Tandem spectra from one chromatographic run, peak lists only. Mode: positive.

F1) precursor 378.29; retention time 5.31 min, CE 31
360.95	100
288.97	35
144.95	30
216.69	17
360.34	13
288.36	4
215.65	3

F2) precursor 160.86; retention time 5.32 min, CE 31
129.07	100
143.09	27
117.06	18
128.00	18
142.08	15
118.16	7
133.16	7
115.09	5
132.11	4
114.17	4
119.20	4
144.15	3
100.06	2
101.17	2
104.96	2

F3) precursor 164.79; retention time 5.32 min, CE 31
132.97	100
131.95	58
133.92	16
118.04	6
147.07	5
146.07	4
107.17	3
137.16	3
135.06	2
150.80	2
108.14	2

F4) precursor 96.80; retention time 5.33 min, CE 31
69.09	100
79.17	31
55.15	23

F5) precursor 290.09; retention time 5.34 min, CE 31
273.05	100
272.17	22
271.09	18
257.07	12
245.06	7
214.92	6
229.06	6
242.95	6
259.22	5
261.04	5
228.08	5
227.08	4
258.05	4
274.91	4
255.14	4
263.10	4
244.02	4
217.10	4
241.23	4
221.06	4
247.10	3
213.08	3
273.91	3
177.07	3
260.18	3
233.21	2
253.26	2
240.08	2
231.23	2
201.22	2
218.05	2
181.25	2
256.31	2
226.42	2
175.07	2
209.14	2

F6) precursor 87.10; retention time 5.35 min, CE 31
55.11	100
69.18	75
57.20	8

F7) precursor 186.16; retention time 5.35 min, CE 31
110.10	100
167.08	96
169.07	94
153.05	68
168.27	57
123.12	27
154.09	21
139.28	21
126.01	15
143.02	14
141.06	13
151.20	13
111.06	12
140.16	12
157.11	11
135.14	8
125.16	8
155.06	7
158.13	7
149.15	7
109.46	7
150.51	6
85.18	5
129.16	5
142.08	4
170.04	4
145.13	4
83.06	4
130.17	4
97.23	4
156.17	3
127.06	3
131.19	3
138.35	3
121.10	3
116.17	3

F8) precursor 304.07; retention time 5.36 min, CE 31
286.40	100
285.19	95
271.08	73
272.08	55
287.13	50
273.14	45
228.83	41
275.15	34
259.05	34
267.22	24
257.03	21
247.06	19
288.20	17
245.07	17
175.19	15
168.12	15
203.20	14
243.27	13
260.05	13
191.29	13
289.23	13
217.14	11
233.26	11
177.12	11
226.96	10
135.16	10
304.36	10
255.13	10
199.20	10
282.95	9
167.25	9
244.16	9
261.21	9
223.43	8
241.09	8
218.33	8

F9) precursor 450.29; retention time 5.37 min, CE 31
432.94	100
289.00	32
144.99	21
216.68	15
360.92	8
288.36	6
337.17	5

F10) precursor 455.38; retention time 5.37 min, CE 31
437.22	100
438.08	58
455.41	57
436.45	39
422.77	23
445.48	17
419.53	12
221.10	12
283.17	11
409.25	11
405.27	9
423.37	9
383.40	9
443.18	8
317.28	8
269.25	8
289.56	8
439.37	8
272.43	8
161.15	7
291.92	7
342.53	7
408.49	7
371.05	7
290.91	7
429.50	7
307.01	6
401.53	6
404.59	6
391.10	6
236.84	6
323.26	5
171.18	4
146.89	4
384.36	4
242.96	4

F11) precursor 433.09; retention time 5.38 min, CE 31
372.92	100
401.17	75
415.16	67
416.28	66
390.80	64
402.44	57
419.19	43
387.75	41
418.01	39
399.78	33
386.74	27
397.66	23
419.83	22
343.10	21
247.50	19
336.41	18
377.26	18
263.26	17
348.88	17
356.82	17
427.45	15
358.00	15
356.10	15
416.93	14
405.16	14
424.97	13
223.02	13
413.67	12
341.08	12
392.03	11
373.96	11
282.20	11
386.00	9
295.16	9
271.39	9
280.79	9

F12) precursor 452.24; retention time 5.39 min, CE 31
433.93	100
289.93	18
288.97	12
145.10	7
146.07	4
217.70	4
435.17	4
216.90	4
361.96	4
361.27	3
216.11	3
144.47	2

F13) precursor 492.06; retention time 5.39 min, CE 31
458.90	100
474.13	95
473.39	56
483.03	38
427.06	34
444.75	33
381.36	25
482.18	23
432.80	20
429.18	19
416.57	19
460.56	15
421.10	14
275.22	13
474.84	12
431.23	11
435.48	11
272.67	11
490.52	10
311.16	10
459.83	10
357.05	10
449.32	10
368.31	10
419.25	9
463.02	9
231.98	9
461.83	8
347.32	8
290.32	8
266.97	8
465.14	8
243.10	7
448.29	7
430.39	7
309.17	6

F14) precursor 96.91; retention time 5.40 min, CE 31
79.13	100
69.18	43
70.18	28
55.39	9

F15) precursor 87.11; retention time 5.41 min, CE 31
55.09	100
69.07	67
57.11	10

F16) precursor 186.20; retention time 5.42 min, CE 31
169.10	100
110.10	72
167.07	67
153.13	55
168.28	44
123.14	22
154.07	15
126.08	14
150.92	13
139.28	12
111.15	12
157.21	12
140.18	12
143.07	8
141.18	8
109.33	6
155.16	5
125.00	5
158.09	4
85.13	4
142.21	4
145.27	4
170.10	4
149.23	4
95.18	4
156.57	4
83.19	3
138.42	3
135.24	3
127.17	3
131.05	3
144.31	3
159.16	3
97.26	2
113.14	2
130.14	2

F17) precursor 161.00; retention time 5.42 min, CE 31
129.03	100
117.11	11
143.07	10
128.01	9
142.07	5
133.19	3
144.12	3
113.99	3
115.17	2

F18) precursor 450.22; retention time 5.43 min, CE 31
433.00	100
289.05	42
145.20	19
432.37	17
216.72	16
360.90	10
144.59	7
288.28	5
215.75	4

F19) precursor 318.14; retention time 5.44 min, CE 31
285.11	100
259.12	76
299.21	76
271.16	49
261.16	38
289.12	36
256.97	35
287.35	35
275.05	33
286.52	32
300.31	31
301.15	29
245.06	25
273.12	24
291.15	22
175.12	22
243.14	22
302.40	22
228.97	21
272.12	20
269.31	19
217.13	18
290.00	17
288.49	17
283.05	16
189.03	16
231.27	16
215.21	12
203.14	11
155.09	11
281.25	11
258.00	11
246.77	10
235.07	10
255.25	10
106.04	10

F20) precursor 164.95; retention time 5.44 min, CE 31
132.96	100
131.94	32
133.96	10
118.00	4
147.09	3
146.18	3
150.86	2
137.10	2
149.74	2

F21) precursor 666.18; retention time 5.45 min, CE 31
648.55	100
633.58	79
647.45	60
604.75	58
485.21	48
609.40	42
634.60	37
665.80	37
591.34	30
603.69	30
645.29	30
605.84	30
629.49	24
383.29	22
664.43	21
635.59	20
657.74	19
449.41	19
251.42	18
622.21	17
261.97	17
646.65	17
489.48	15
632.89	15
623.48	15
574.46	15
642.74	14
365.20	14
503.16	13
417.36	13
405.48	13
619.64	12
408.30	12
638.30	12
486.31	12
327.44	12

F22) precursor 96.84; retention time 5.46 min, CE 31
69.24	100
79.03	81
55.09	35

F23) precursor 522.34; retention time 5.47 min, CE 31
505.03	100
288.98	49
504.40	19
432.90	13
361.11	11
216.40	11
503.41	8
217.09	6
288.27	6
391.29	4
360.47	4
184.10	3

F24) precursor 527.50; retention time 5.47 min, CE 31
509.11	100
481.20	31
510.24	30
492.22	28
527.50	18
482.26	15
327.29	13
474.16	13
462.98	13
495.00	12
291.97	12
455.54	10
364.84	10
496.83	10
286.98	10
294.50	9
166.06	9
472.27	8
183.22	8
289.61	6
471.19	6
251.34	5
515.57	5
362.14	5
453.09	5
456.43	4
219.48	4
483.29	3
404.41	3
495.69	3
502.02	3
493.99	3
400.91	3
252.29	3
383.29	3
518.08	3

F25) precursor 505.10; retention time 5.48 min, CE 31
487.61	100
473.05	90
459.35	54
490.80	52
488.48	49
477.35	48
474.04	46
486.70	44
475.09	37
419.32	37
429.54	28
455.10	27
378.78	24
363.18	24
484.48	22
282.27	22
343.62	19
483.70	17
471.48	16
409.88	16
440.49	16
269.97	16
478.47	13
327.17	13
418.16	13
505.33	13
313.05	12
323.26	12
444.12	12
405.24	11
309.36	11
463.38	11
249.11	11
442.67	11
423.27	10
220.98	10

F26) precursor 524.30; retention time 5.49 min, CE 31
506.04	100
289.96	23
288.98	17
505.29	17
433.87	9
507.07	9
216.87	7
361.95	6
361.04	5
217.82	3
288.21	3
290.94	3
432.75	2

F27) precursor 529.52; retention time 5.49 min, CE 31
511.16	100
461.22	43
436.96	34
497.18	32
520.76	30
292.98	28
529.54	25
372.60	23
512.19	23
469.03	22
506.40	21
422.69	21
456.62	21
493.53	19
447.63	17
199.14	17
375.26	13
516.64	12
496.56	12
259.21	12
455.80	11
403.24	11
349.01	9
473.20	7
470.46	7
209.05	7
334.20	7
405.28	7
471.60	6
498.13	6
355.42	4
430.23	4
300.79	4

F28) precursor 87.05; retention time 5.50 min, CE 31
55.09	100
69.07	55
57.19	9
87.19	3

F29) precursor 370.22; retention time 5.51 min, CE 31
243.21	100
161.15	70
353.25	67
203.26	56
233.22	56
257.30	50
147.21	50
259.33	41
135.10	40
261.28	40
287.28	39
175.23	36
189.24	35
229.29	33
273.25	32
215.24	32
149.21	29
285.30	21
247.20	20
217.29	19
337.06	18
351.19	17
133.21	16
163.14	16
299.33	15
177.14	15
205.19	14
313.38	14
352.46	13
219.42	13
187.14	12
245.33	12
121.23	12
201.06	12
191.28	12
218.72	10

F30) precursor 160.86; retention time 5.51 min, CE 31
129.08	100
143.07	10
128.00	9
117.17	6
142.14	4
144.15	3
133.17	3
101.23	2
114.19	2

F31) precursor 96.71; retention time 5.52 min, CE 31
69.06	100
55.19	73
79.23	64
68.01	15
96.97	12
52.23	9

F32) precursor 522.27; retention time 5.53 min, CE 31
504.85	100
184.15	34
289.07	29
216.71	12
360.90	9
432.98	7
288.36	5
177.06	4
503.71	3
360.29	2
432.24	2

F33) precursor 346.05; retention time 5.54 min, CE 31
329.05	100
311.25	23
313.05	13
285.01	5
327.11	3

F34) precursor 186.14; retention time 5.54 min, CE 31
169.02	100
110.04	64
167.05	61
153.03	44
168.25	40
154.07	21
123.21	17
151.05	15
126.16	12
111.13	11
139.19	11
125.18	10
157.13	10
149.23	8
143.02	8
140.09	7
141.09	6
170.11	5
158.18	5
150.41	4
129.11	3
142.02	3
113.13	3
159.02	3
127.19	3
155.08	3
131.09	2
144.13	2
138.35	2
135.00	2

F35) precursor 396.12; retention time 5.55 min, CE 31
363.21	100
379.27	46
364.34	45
377.17	45
264.89	30
380.74	30
351.32	26
365.23	25
153.05	24
349.13	22
321.11	20
352.41	17
335.07	17
367.23	16
368.55	15
333.07	13
325.27	13
353.22	12
395.75	12
309.95	12
295.21	11
359.20	11
337.48	10
308.54	10
260.92	9
274.94	9
350.52	9
269.39	9
378.09	9
287.34	9
361.53	9
323.28	8
339.27	8
271.01	8
199.11	8
381.52	7

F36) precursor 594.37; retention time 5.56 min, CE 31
577.04	100
288.85	72
433.06	20
360.89	19
504.96	15
216.73	14
576.27	10
360.04	4
432.30	4

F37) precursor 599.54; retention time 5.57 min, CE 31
581.05	100
599.48	39
527.47	15
582.37	11
290.13	9
507.64	9
554.55	8
375.50	8
553.26	8
509.15	8
232.07	7
566.21	7
520.62	6
457.24	5
555.64	5
549.56	5
316.72	5
455.05	5
436.63	5
291.22	5
539.50	5
362.94	4
291.98	4
451.66	4
513.26	4
545.50	4
284.06	4
546.71	4
566.91	4
435.03	3
418.51	3
371.39	3
378.35	3
589.15	3
365.39	3
265.35	3

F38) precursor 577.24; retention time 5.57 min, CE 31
544.78	100
559.19	85
560.09	45
516.66	44
520.50	40
577.49	30
265.39	24
545.85	24
543.59	23
539.93	21
444.71	17
535.56	16
461.04	16
530.31	16
554.31	15
567.24	15
494.90	14
521.48	13
425.21	12
517.33	12
297.10	12
492.20	11
467.05	11
295.36	11
253.01	11
533.27	10
503.92	10
551.51	10
294.12	9
450.89	9
556.93	9
450.26	9
526.37	9
541.21	9
320.13	8
435.26	8

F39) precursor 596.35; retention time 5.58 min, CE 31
578.16	100
577.53	48
288.91	43
290.01	36
433.93	18
361.87	15
360.89	12
216.61	9
506.20	9
505.43	9
433.01	8
217.67	8
579.15	5
431.95	4
360.10	2

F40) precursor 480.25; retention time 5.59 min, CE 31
462.07	100
339.38	89
419.11	13
447.17	12
449.27	7
467.49	4
415.27	2
301.58	2
265.39	2
383.50	2
448.42	2

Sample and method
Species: Rattus norvegicus
Instrument: Thermo Q Exactive Orbitrap
Study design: Study of cerebral metabolite pools in rat brain after acute cocaine injection and after withdrawal following repeated cocaine, compared with controls.
Material: brain tissue
Method: positive mode, reversed phase C18-PFP
Sample: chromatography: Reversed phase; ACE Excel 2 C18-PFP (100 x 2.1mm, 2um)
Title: Cocaine administration and withdrawal
